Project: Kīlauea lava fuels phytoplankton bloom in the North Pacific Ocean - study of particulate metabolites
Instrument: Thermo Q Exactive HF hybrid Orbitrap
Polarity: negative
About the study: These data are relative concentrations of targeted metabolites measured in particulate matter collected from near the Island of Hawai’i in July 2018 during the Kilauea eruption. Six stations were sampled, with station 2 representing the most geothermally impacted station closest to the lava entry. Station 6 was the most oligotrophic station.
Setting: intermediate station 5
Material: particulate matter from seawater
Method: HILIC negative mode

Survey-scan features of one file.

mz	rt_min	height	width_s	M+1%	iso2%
71.0126	0.08	3.4e5	6	-	-
72.0078	0.08	3.4e5	7	-	-
87.0076	0.08	3.2e5	8	-	-
114.0185	0.08	3.0e5	5	-	-
115.0026	0.08	2.8e5	6	-	-
165.0185	0.08	2.4e5	6	-	-
101.0233	0.08	2.0e5	8	-	-
99.0076	0.08	1.9e5	6	-	-
94.0287	0.08	1.8e5	5	-	-
110.0237	0.08	1.3e5	6	-	-
94.9127	0.08	1.3e5	5	-	-
113.0233	0.08	1.1e5	6	-	-
227.7655	0.08	1.1e5	7	-	-
122.0236	0.08	9.5e4	6	-	-
84.9500	0.08	8.7e4	5	-	-
170.0274	0.08	8.4e4	7	-	-
141.0183	0.08	7.9e4	5	-	-
112.9845	0.08	7.7e4	11	-	-
165.0406	0.08	7.6e4	6	-	-
127.0027	0.08	6.3e4	6	-	-
186.0024	0.08	5.4e4	5	-	-
129.0182	0.08	5.0e4	5	-	-
399.7016	0.14	3.5e5	5	-	-
416.7045	0.14	2.4e5	5	-	-
196.8849	0.14	1.1e5	8	-	-
292.8371	0.16	2.5e5	5	-	-
328.0169	0.16	1.9e5	11	-	-
427.9420	0.16	1.0e5	4	-	-
185.0102	0.16	1.0e5	10	-	-
244.0204	0.16	7.7e4	6	-	-
146.0238	0.16	4.9e4	7	-	-
112.9981	0.17	2.7e5	23	-	-
372.8087	0.17	1.8e5	4	-	-
316.8903	0.17	1.1e5	4	-	-
256.8466	0.17	8.4e4	4	-	-
281.2489	0.17	7.7e4	5	-	-
98.9548	0.17	6.5e4	10	-	-
96.9837	0.19	6.4e4	11	-	-
198.0225	0.20	1.4e5	13	-	-
227.7593	0.20	1.3e5	12	-	-
